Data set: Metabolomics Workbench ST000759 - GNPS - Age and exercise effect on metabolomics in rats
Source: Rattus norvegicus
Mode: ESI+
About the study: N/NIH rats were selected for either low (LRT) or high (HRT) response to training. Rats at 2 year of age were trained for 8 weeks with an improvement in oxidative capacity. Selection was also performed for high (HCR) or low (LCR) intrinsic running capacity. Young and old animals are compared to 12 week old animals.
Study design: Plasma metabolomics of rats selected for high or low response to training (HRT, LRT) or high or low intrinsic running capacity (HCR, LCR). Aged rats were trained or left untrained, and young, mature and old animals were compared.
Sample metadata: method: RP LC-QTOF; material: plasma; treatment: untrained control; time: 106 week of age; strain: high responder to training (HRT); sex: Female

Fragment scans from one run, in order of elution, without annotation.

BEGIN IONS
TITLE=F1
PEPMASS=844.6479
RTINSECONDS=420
184.074 10
786.600 100
844.653 21
END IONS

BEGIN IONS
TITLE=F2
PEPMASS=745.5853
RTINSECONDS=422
184.073 13
185.075 2
603.533 4
604.536 62
745.577 100
END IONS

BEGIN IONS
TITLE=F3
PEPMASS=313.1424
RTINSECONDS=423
65.042 3
88.116 1
91.056 66
138.996 1
149.024 100
194.095 1
205.086 24
212.105 1
239.068 3
239.077 5
255.160 1
267.161 1
271.127 1
295.216 2
296.198 4
313.143 45
END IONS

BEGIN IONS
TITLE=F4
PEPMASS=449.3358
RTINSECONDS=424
59.064 57
350.341 3
407.193 1
407.382 2
449.335 100
END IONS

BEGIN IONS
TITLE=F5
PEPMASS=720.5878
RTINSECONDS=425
184.073 22
579.533 16
720.586 100
END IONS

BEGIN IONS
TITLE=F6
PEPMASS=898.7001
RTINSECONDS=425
86.094 1
184.074 8
347.271 2
520.371 1
534.510 1
797.594 1
810.602 11
810.635 1
811.603 100
812.616 4
815.627 1
827.616 1
827.644 3
832.588 1
838.547 2
838.588 1
840.629 2
898.705 48
END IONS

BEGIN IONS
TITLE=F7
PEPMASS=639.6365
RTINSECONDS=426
88.113 49
252.270 1
264.268 7
516.505 2
534.524 23
552.532 8
622.319 2
622.415 1
639.637 100
END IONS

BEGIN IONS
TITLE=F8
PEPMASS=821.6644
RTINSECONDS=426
184.073 94
185.077 13
720.579 4
749.506 4
763.602 20
808.578 13
812.612 99
813.616 100
819.006 6
END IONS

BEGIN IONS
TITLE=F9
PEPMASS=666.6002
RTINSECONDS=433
88.114 25
184.071 4
259.081 1
369.353 26
418.156 2
512.218 1
567.250 5
568.265 13
606.311 11
606.336 5
623.330 3
624.326 12
624.340 5
631.520 10
648.558 2
648.591 2
649.547 5
666.600 100
END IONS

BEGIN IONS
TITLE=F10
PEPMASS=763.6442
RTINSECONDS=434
86.098 3
125.000 7
184.073 100
185.076 43
493.345 2
510.355 2
511.358 3
761.165 10
END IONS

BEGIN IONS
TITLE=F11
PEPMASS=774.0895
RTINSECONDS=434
124.997 1
146.984 3
184.073 48
185.077 4
478.338 2
492.337 1
492.364 2
493.353 3
506.356 2
579.518 1
579.531 4
579.556 2
580.532 8
601.505 8
602.509 3
725.504 20
726.519 15
731.488 5
762.598 97
763.600 100
774.082 55
END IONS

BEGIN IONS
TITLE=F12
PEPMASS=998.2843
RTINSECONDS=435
207.036 1
221.080 1
267.001 1
281.051 6
297.083 1
341.015 4
355.069 17
371.099 18
429.081 12
445.119 10
503.090 1
503.109 5
519.132 2
579.547 1
593.165 1
762.595 2
947.221 2
963.248 7
963.310 1
981.566 1
981.609 3
998.284 100
END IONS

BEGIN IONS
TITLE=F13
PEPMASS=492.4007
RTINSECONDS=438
60.083 1
100.115 3
101.118 2
102.129 100
221.116 2
251.046 5
279.160 1
307.105 5
363.168 16
411.097 2
419.235 3
419.254 1
434.342 2
475.290 12
475.312 4
492.403 49
END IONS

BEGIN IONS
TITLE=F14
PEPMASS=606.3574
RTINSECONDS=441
215.144 16
216.147 13
223.052 40
224.056 20
241.063 11
243.174 7
244.178 8
271.206 32
272.210 41
279.115 100
280.118 84
297.125 16
298.129 13
335.177 65
336.181 84
343.087 12
344.090 12
361.095 8
438.132 7
494.192 20
550.256 31
604.389 7
END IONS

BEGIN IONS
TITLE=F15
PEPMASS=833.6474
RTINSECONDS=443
184.073 1
650.519 1
650.582 11
774.574 20
833.644 100
END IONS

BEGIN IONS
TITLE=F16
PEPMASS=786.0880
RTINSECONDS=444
86.096 3
125.000 4
146.983 3
166.056 2
184.073 100
580.528 4
602.516 10
627.514 2
725.522 3
726.507 9
750.503 2
760.577 3
761.598 3
762.588 4
763.578 4
782.578 3
783.521 1
783.556 5
784.064 1
784.557 1
784.586 2
786.086 4
END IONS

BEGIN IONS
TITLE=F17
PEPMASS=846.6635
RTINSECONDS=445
184.073 10
788.614 100
846.665 22
END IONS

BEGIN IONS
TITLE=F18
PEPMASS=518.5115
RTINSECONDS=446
88.111 1
89.061 6
100.112 2
107.069 1
133.083 2
133.093 1
143.013 1
151.096 38
227.133 1
319.287 5
333.287 1
421.357 2
459.253 3
483.354 1
483.452 1
516.856 2
518.511 100
END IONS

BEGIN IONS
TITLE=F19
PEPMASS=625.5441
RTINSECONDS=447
59.063 18
88.111 2
149.018 1
234.123 2
284.262 2
576.491 3
590.499 6
590.519 1
607.560 8
608.397 1
625.540 100
END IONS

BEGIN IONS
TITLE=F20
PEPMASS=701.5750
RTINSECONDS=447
59.063 12
88.117 1
184.068 2
184.082 2
311.144 4
337.280 2
369.348 4
413.259 2
414.342 1
523.482 1
603.519 3
614.562 3
641.391 2
684.575 3
701.578 100
END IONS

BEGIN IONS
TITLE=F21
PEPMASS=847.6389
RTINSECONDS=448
184.073 10
185.076 1
760.578 4
788.614 8
789.617 100
END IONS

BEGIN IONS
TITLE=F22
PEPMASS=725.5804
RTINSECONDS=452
59.063 8
88.110 1
335.127 6
413.269 2
495.264 1
496.260 1
497.276 2
542.494 1
552.324 1
553.318 1
553.339 1
601.526 1
609.396 5
638.483 1
643.507 1
664.441 1
664.462 2
665.460 12
665.507 1
666.495 2
708.490 1
725.579 100
END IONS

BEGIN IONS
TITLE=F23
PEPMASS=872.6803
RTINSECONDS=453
184.074 9
785.586 1
813.518 1
814.628 100
872.676 35
END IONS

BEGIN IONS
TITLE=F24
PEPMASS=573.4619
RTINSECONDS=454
59.062 21
81.072 1
183.126 2
299.249 9
299.267 2
299.277 1
300.260 13
313.275 15
314.277 15
356.302 3
411.342 1
426.326 3
538.490 42
538.519 2
556.403 1
556.426 4
556.515 3
573.456 100
END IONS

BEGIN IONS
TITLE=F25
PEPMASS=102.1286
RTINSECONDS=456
53.004 1
57.075 1
58.069 3
59.899 1
60.048 41
60.085 38
72.084 1
74.099 2
102.130 100
END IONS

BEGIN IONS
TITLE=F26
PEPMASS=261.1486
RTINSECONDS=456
98.977 100
140.003 28
140.986 21
159.029 15
160.035 15
177.079 8
200.060 33
201.059 33
244.110 28
244.188 37
END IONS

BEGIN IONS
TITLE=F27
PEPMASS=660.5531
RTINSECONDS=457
119.084 1
133.101 1
135.117 1
157.101 1
185.130 1
189.162 2
203.179 4
245.221 1
247.244 1
259.240 1
265.255 2
269.225 7
287.237 11
313.269 4
337.273 4
339.289 89
361.272 14
387.289 2
551.486 1
625.516 32
643.524 37
660.553 100
END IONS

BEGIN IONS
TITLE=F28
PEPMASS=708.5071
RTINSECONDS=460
88.113 2
383.134 1
435.320 1
439.198 1
439.225 1
495.264 12
551.328 13
567.565 1
575.496 1
607.391 22
652.427 1
663.449 45
667.232 3
708.507 100
END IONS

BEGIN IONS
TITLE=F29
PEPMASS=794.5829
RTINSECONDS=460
132.115 2
132.139 9
146.983 1
184.073 5
403.195 1
605.517 1
611.482 1
611.613 1
611.627 3
653.588 11
735.527 4
735.604 7
736.567 1
762.590 1
794.593 100
END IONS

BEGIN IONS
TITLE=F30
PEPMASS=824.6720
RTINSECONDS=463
184.073 55
612.616 2
619.553 2
641.550 9
652.598 14
765.485 4
765.542 10
776.589 24
812.617 2
813.682 100
END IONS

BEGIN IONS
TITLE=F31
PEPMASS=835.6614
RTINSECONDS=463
184.073 1
652.596 11
776.589 21
832.997 1
835.660 100
END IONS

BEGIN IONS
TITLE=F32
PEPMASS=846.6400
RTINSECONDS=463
184.073 19
185.077 1
684.650 1
759.581 1
776.588 2
787.555 2
787.667 5
788.662 100
835.660 1
846.636 78
END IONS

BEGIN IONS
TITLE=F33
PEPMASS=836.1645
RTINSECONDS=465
184.074 2
612.609 2
652.598 76
653.599 10
776.589 100
777.596 18
836.164 18
END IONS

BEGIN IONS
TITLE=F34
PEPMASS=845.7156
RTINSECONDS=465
184.073 19
465.346 1
683.630 2
758.564 6
769.663 1
786.538 1
786.581 2
787.593 15
787.665 100
END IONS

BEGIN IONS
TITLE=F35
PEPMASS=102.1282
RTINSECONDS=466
53.005 1
57.074 2
58.068 4
59.903 1
60.048 57
60.085 37
74.098 2
102.129 100
END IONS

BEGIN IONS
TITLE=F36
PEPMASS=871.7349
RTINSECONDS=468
184.073 14
604.600 1
766.648 2
784.670 1
812.565 2
813.681 100
871.735 26
END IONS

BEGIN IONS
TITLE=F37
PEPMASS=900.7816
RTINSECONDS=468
184.072 17
601.512 4
602.370 2
603.536 2
717.574 4
758.574 1
787.691 2
813.609 3
813.679 100
829.656 2
837.570 2
840.486 3
840.585 2
841.562 4
841.590 2
842.611 2
842.641 3
865.703 1
870.625 3
883.706 3
897.776 1
900.787 34
END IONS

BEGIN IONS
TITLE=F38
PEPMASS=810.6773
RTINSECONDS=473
184.073 59
262.254 3
264.268 17
605.542 3
612.605 13
627.531 7
627.583 8
630.616 45
648.622 6
669.605 14
751.517 8
751.571 21
792.666 100
END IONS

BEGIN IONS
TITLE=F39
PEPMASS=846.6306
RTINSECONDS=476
184.073 3
282.280 1
300.285 1
384.383 1
549.478 1
573.493 1
601.511 1
618.589 1
641.577 1
648.622 3
663.570 3
666.634 16
684.647 38
759.562 2
759.585 1
759.618 1
787.445 1
787.482 1
787.557 15
788.615 15
828.671 1
846.629 100
END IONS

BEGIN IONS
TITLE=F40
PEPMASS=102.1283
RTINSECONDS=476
53.007 1
57.073 1
58.068 5
59.901 1
60.048 52
60.085 36
72.085 1
74.098 2
102.130 100
END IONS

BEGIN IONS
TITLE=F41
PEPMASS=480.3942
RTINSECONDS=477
88.113 84
89.116 35
90.090 2
90.123 2
118.919 1
162.946 7
162.956 2
167.992 2
184.073 2
222.026 3
223.058 2
264.277 4
301.214 2
392.288 3
411.311 18
420.319 79
421.326 4
450.328 3
450.350 2
463.127 2
463.446 2
480.389 100
END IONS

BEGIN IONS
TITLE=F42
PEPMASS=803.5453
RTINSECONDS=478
184.073 100
185.076 27
186.077 9
413.265 71
785.676 6
803.540 29
END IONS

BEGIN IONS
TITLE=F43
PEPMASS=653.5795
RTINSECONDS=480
59.064 13
263.148 4
286.278 3
287.278 1
311.240 4
355.274 6
356.287 12
380.280 5
617.598 6
618.558 8
635.619 11
636.504 4
644.511 6
653.573 100
END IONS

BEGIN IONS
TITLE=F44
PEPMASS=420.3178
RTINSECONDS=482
85.107 3
88.113 6
149.022 7
150.029 6
162.948 18
184.069 2
222.018 3
250.251 3
264.265 9
294.988 8
294.996 3
313.007 14
313.030 3
321.185 4
325.045 12
354.384 2
355.091 4
362.187 5
385.245 3
403.350 4
411.309 28
420.319 100
END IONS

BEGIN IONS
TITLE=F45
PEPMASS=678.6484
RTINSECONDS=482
59.064 14
88.111 1
88.117 3
102.130 1
133.086 1
184.070 2
184.087 1
580.529 3
602.598 10
620.560 3
660.617 7
660.639 2
678.644 100
END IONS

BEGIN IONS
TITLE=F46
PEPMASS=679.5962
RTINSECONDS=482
59.063 21
88.114 1
511.265 1
602.589 1
644.541 1
661.623 1
679.593 100
END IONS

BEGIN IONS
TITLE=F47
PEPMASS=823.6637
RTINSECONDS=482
640.598 10
764.589 22
821.036 1
823.661 100
END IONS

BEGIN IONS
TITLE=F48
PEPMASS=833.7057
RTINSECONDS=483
184.073 59
618.627 5
628.531 10
640.584 8
649.516 9
650.516 72
650.577 13
650.599 10
653.656 8
670.651 16
671.660 22
764.573 8
764.605 5
773.539 6
774.509 100
774.569 23
774.618 21
823.648 11
830.912 6
END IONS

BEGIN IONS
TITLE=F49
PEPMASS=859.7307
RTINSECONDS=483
184.072 14
676.541 2
758.567 2
758.595 1
783.670 2
800.519 3
801.677 100
859.728 36
END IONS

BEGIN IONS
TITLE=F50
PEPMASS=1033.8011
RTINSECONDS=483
413.266 31
642.572 5
643.524 100
1033.789 49
END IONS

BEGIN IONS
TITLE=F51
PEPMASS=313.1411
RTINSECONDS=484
65.038 2
88.114 4
91.056 76
102.133 1
121.029 3
149.024 100
205.084 32
222.132 3
239.068 5
296.215 1
313.141 66
END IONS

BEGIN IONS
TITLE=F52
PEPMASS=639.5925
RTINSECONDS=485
263.239 1
264.242 1
337.274 13
338.278 16
339.290 11
340.292 13
341.304 18
342.308 19
603.535 2
604.537 100
622.546 6
END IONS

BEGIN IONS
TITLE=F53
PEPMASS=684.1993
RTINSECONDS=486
147.067 1
207.032 3
221.085 5
267.000 2
281.051 3
295.100 2
324.993 1
341.017 14
355.070 8
400.985 2
429.089 25
489.058 1
651.158 1
684.199 100
END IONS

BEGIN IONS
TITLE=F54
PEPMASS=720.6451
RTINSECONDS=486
100.113 19
161.128 1
175.148 1
184.073 4
313.148 2
319.193 2
320.200 2
322.211 2
367.343 2
369.350 14
376.230 2
391.267 3
391.293 4
579.535 100
602.577 1
603.592 9
621.605 6
662.509 2
685.544 3
685.605 2
703.542 2
720.644 94
END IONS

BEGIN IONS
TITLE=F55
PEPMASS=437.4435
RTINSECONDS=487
71.090 10
88.113 50
100.115 7
149.024 62
150.026 33
167.037 13
168.036 7
253.116 5
256.967 16
261.151 2
262.156 12
279.161 7
280.159 6
316.991 2
350.215 17
350.342 20
367.198 8
391.282 7
392.284 100
420.341 9
420.365 6
437.444 43
END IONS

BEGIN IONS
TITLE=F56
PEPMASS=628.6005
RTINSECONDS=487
238.155 2
252.276 2
262.254 19
264.268 8
280.268 1
313.279 2
327.291 3
329.289 3
339.285 3
340.290 6
341.300 2
383.316 4
411.347 15
439.375 10
467.409 4
593.540 13
598.589 3
610.578 3
610.600 4
611.458 1
611.553 1
628.595 100
END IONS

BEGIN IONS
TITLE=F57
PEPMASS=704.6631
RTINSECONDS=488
59.063 8
102.123 1
109.100 2
184.071 13
185.074 1
287.273 2
335.230 1
335.251 1
369.350 4
370.348 3
628.596 6
646.625 2
687.503 2
704.656 100
END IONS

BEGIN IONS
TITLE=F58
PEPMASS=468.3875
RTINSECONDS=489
88.114 1
89.061 7
100.114 1
133.085 12
177.114 8
195.120 2
239.137 1
239.148 2
283.175 65
451.366 19
468.387 100
END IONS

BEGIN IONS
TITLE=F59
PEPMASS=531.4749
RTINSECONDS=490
57.072 1
107.049 30
119.093 1
121.067 5
141.100 3
149.061 59
163.111 9
167.071 27
169.196 1
205.124 4
219.171 3
419.351 91
466.402 1
475.412 100
475.452 1
513.333 2
516.446 2
531.473 50
END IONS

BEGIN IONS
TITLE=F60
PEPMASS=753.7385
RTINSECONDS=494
59.063 6
88.114 25
89.116 4
143.116 3
429.364 4
453.362 4
454.356 27
479.376 19
480.348 4
480.377 25
564.496 6
578.522 17
612.531 7
636.630 12
648.623 7
654.602 4
654.622 4
666.551 1
666.632 19
735.695 5
736.622 13
753.740 100
END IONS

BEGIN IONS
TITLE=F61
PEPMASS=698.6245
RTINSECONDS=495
59.066 2
88.114 20
282.275 2
309.045 2
369.346 3
371.363 1
397.296 2
425.317 1
425.330 1
453.340 2
551.480 1
551.501 2
579.535 6
583.545 1
638.304 2
662.636 6
663.495 2
680.617 2
680.678 4
681.453 1
681.591 2
698.624 100
END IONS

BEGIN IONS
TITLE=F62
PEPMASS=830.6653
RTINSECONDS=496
184.073 11
185.079 1
647.500 3
650.639 1
654.610 1
655.613 1
689.575 1
763.635 2
764.587 2
771.449 1
771.489 4
772.593 2
778.587 1
778.614 2
779.609 2
780.631 1
787.559 2
821.707 3
822.710 6
823.666 9
823.739 1
830.662 100
END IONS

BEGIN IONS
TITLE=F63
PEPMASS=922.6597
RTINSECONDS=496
515.411 1
532.441 1
575.493 1
649.522 1
654.612 6
698.337 1
757.557 1
778.605 13
781.606 1
835.605 2
835.678 1
837.678 60
839.684 1
840.683 4
860.661 2
864.613 1
864.647 1
869.752 1
892.646 1
905.516 3
905.740 1
922.656 100
END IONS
